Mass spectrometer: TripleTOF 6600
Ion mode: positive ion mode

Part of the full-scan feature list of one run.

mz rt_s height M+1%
622.826 342 2.4e3 106
448.215 342 2.1e3 89
272.169 342 2.0e3 -
433.744 342 1.7e3 -
289.495 342 1.5e3 -
571.349 342 1.3e3 -
499.064 342 1.3e3 -
288.831 342 1.2e3 -
299.145 342 1.2e3 -
420.444 342 1.1e3 53
443.738 342 1.1e3 -
432.747 343 7.2e3 -
842.503 343 5.8e3 44
440.729 343 3.2e3 50
299.480 343 2.7e3 44
477.659 343 2.2e3 -
423.224 344 3.5e3 34
473.714 345 9.2e3 53
301.483 345 9.2e3 46
451.721 345 9.0e3 45
898.436 345 6.8e3 46
312.800 345 6.6e3 49
465.717 345 5.9e3 51
468.696 345 3.9e3 47
460.713 345 3.5e3 58
476.682 345 2.7e3 -
457.719 345 2.4e3 43
300.150 345 2.3e3 43
864.484 345 1.5e3 54
461.707 345 1.5e3 -
456.711 345 1.3e3 -
388.224 345 1.3e3 -
457.214 345 1.3e3 -
318.124 345 1.3e3 -
698.321 345 1.2e3 51
633.316 345 1.2e3 -
886.466 345 1.1e3 -
215.763 345 9.4e3 32
132.100 345 8.6e3 -
440.211 345 7.7e3 32
